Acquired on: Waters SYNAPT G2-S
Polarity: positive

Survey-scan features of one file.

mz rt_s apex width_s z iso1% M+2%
167.092 704 1.8e2 21 - - -
831.683 708 4.9e2 44 - - -
125.071 708 4.9e2 98 - - -
425.133 708 4.7e2 31 - - -
343.173 708 3.5e2 107 - - -
147.092 708 3.3e2 32 - - -
127.087 708 2.9e2 111 - - -
399.307 708 2.2e2 44 - - -
174.939 708 2.1e2 62 - - -
192.174 708 2.1e2 39 - - -
231.146 708 2.0e2 39 - - -
166.123 708 2.0e2 36 - - -
247.105 708 2.0e2 32 - - -
413.321 708 1.8e2 52 - - -
267.156 708 1.7e2 43 - - -
327.253 708 1.5e2 31 - - -
483.090 708 1.5e2 23 - - -
166.098 712 7.3e2 95 - - -
111.092 712 6.6e2 238 - - -
469.333 712 5.1e2 36 - - -
373.119 712 4.3e2 16 - - -
809.727 712 3.4e2 20 - - -
299.183 712 2.7e2 63 - - -
316.182 712 1.9e2 68 - - -
801.694 712 1.4e2 16 - - -
469.326 715 1.4e3 20 1 26 -
250.180 715 4.5e2 60 - - -
669.460 715 3.8e2 20 2 70 -
133.064 715 3.0e2 130 - - -
231.082 715 2.8e2 24 - - -
195.123 715 2.3e2 59 - - -
243.084 715 1.6e2 49 - - -
297.132 715 1.2e2 60 - - -
156.080 720 3.4e2 28 - - -
103.076 720 3.3e2 39 - - -
354.893 720 3.2e2 155 - - -
175.083 720 2.2e2 16 - - -
161.107 720 2.2e2 80 - - -
104.071 720 1.7e2 23 - - -
220.206 720 1.4e2 28 - - -
351.096 723 4.0e2 47 - - -
308.207 723 3.4e2 47 - - -
153.114 723 2.6e2 80 - - -
335.219 723 2.4e2 86 - - -
836.771 723 2.2e2 60 - - -
168.081 723 1.4e2 44 - - -
431.258 723 1.3e2 40 - - -
218.108 728 7.6e2 253 - - -
201.110 728 4.5e2 43 - - -
221.162 728 3.2e2 31 - - -
178.134 728 3.2e2 36 - - -
329.196 728 3.0e2 24 - - -
192.114 728 3.0e2 67 - - -
214.112 728 2.9e2 70 - - -
130.159 728 2.8e2 111 - - -
182.190 728 2.6e2 51 - - -
180.102 728 2.5e2 83 - - -
175.034 728 2.4e2 111 - - -
241.105 728 2.4e2 78 - - -
139.124 728 2.2e2 75 - - -
378.904 728 2.0e2 32 - - -
211.094 728 1.9e2 47 - - -
772.614 728 1.8e2 28 - - -
227.131 728 1.7e2 20 - - -
279.156 728 1.7e2 40 - - -
126.067 728 1.7e2 28 - - -
208.131 728 1.6e2 32 - - -
245.151 728 1.5e2 36 - - -
202.133 728 1.4e2 31 - - -
135.092 731 3.1e2 31 - - -
167.118 731 2.7e2 143 - - -
429.319 731 2.1e2 134 - - -
172.153 731 1.9e2 88 - - -
279.159 731 1.9e2 49 - - -
174.092 731 1.8e2 20 - - -
163.087 731 1.7e2 31 - - -
252.196 731 1.4e2 24 - - -
841.723 736 9.4e2 72 - - -
355.152 736 8.7e2 20 - - -
157.083 736 6.8e2 59 - - -
280.097 736 3.2e2 83 - - -
177.102 736 2.6e2 39 - - -
180.067 736 2.6e2 91 - - -
206.190 736 2.4e2 86 - - -
282.221 739 5.9e2 103 - - -
817.718 739 3.0e2 60 - - -
184.113 739 3.0e2 31 - - -
361.241 739 2.5e2 63 - - -
329.157 739 2.3e2 70 - - -
151.085 739 2.1e2 28 - - -
785.731 739 2.1e2 60 - - -
123.101 739 2.0e2 28 - - -
831.728 739 1.5e2 23 - - -
783.717 743 9.5e2 145 - - -
437.871 743 3.3e2 31 - - -
177.114 743 3.2e2 70 - - -
164.143 743 3.1e2 114 - - -
399.307 743 2.1e2 34 - - -
378.897 743 2.0e2 36 - - -
243.120 747 9.9e2 250 - - -
258.282 747 3.9e2 55 - - -
841.736 747 3.7e2 47 - - -
236.164 747 2.5e2 34 - - -
152.082 747 2.5e2 36 - - -
148.113 747 2.5e2 60 - - -
249.108 747 2.1e2 32 - - -
206.129 747 2.0e2 44 - - -
153.065 747 2.0e2 40 - - -
263.124 747 1.8e2 49 - - -
686.193 751 5.8e2 20 - - -
336.129 751 4.7e2 80 - - -
151.097 751 3.0e2 72 - - -
175.085 751 2.8e2 47 - - -
375.249 751 1.7e2 99 - - -
685.201 756 1.8e3 16 - - -
686.201 756 1.4e3 16 1 41 -
329.229 756 3.7e2 31 - - -
307.187 756 3.6e2 91 - - -
338.108 756 3.2e2 55 - - -
283.223 756 3.0e2 75 - - -
137.071 756 2.6e2 39 - - -
329.208 756 2.1e2 28 - - -
263.160 756 2.0e2 47 - - -
137.108 759 7.0e2 90 - - -
233.078 759 6.8e2 47 - - -
247.169 759 5.9e2 36 - - -
845.704 759 3.1e2 24 - - -
703.543 759 2.7e2 67 - - -
206.092 759 2.6e2 28 - - -
536.976 759 2.3e2 16 - - -
299.146 759 2.2e2 83 - - -
259.153 759 2.2e2 49 - - -
249.184 759 2.2e2 32 - - -
107.072 759 2.0e2 20 - - -
784.709 759 2.0e2 40 - - -
463.878 759 2.0e2 28 - - -
383.310 759 2.0e2 31 - - -
159.091 759 1.8e2 24 - - -
205.144 759 1.5e2 47 - - -
179.064 764 1.4e3 270 - - -
247.166 764 7.6e2 64 - - -
467.200 764 6.9e2 24 - - -
163.098 764 6.1e2 59 - - -
743.693 764 5.9e2 36 - - -
162.103 764 5.6e2 98 - - -
745.587 764 5.2e2 20 1 35 -
289.156 764 5.2e2 44 - - -
274.170 764 4.1e2 107 - - -
262.112 764 4.1e2 95 - - -
325.199 764 3.0e2 114 - - -
263.198 764 2.7e2 28 - - -
221.078 764 2.7e2 31 - - -
824.768 764 2.6e2 75 - - -
307.153 764 2.5e2 72 - - -
181.095 764 2.4e2 135 - - -
350.259 764 2.2e2 28 - - -
231.085 764 1.9e2 28 - - -
759.656 764 1.9e2 40 - - -
269.212 764 1.8e2 24 - - -
321.206 764 1.7e2 39 - - -
217.083 764 1.2e2 24 - - -
771.610 767 5.4e2 28 - - -
108.081 767 4.9e2 114 - - -
285.132 767 4.9e2 40 - - -
810.739 767 4.5e2 47 - - -
241.176 767 4.0e2 24 - - -
191.104 767 3.7e2 36 - - -
200.862 767 3.6e2 76 - - -
114.091 767 3.3e2 51 - - -
232.899 767 3.2e2 16 - - -
179.117 767 3.2e2 44 - - -
214.253 767 2.8e2 23 - - -
304.300 767 2.7e2 111 - - -
176.142 767 2.5e2 36 - - -
251.129 767 2.5e2 47 - - -
180.102 767 2.1e2 31 - - -
312.261 767 2.0e2 20 - - -
200.237 767 1.8e2 36 - - -
192.175 767 1.8e2 47 - - -
663.451 770 1.6e3 15 - - -
166.086 770 4.1e2 78 - - -
313.234 770 3.4e2 122 - - -
221.152 770 1.8e2 28 - - -
354.284 775 6.2e2 114 - - -
150.103 775 6.1e2 78 - - -
745.594 775 3.9e2 31 1 47 -
269.136 775 3.0e2 83 - - -
156.080 775 2.7e2 40 - - -
437.870 775 2.2e2 20 - - -
152.118 779 5.4e2 111 - - -
250.179 779 4.8e2 20 - - -
165.102 779 3.8e2 130 - - -
207.099 779 3.5e2 59 - - -
134.071 779 2.6e2 98 - - -
323.183 779 2.0e2 39 - - -
181.110 779 2.0e2 24 - - -
187.094 783 8.3e2 36 - - -
399.179 783 5.7e2 35 - - -
144.081 783 4.9e2 36 - - -
337.236 783 2.5e2 39 - - -
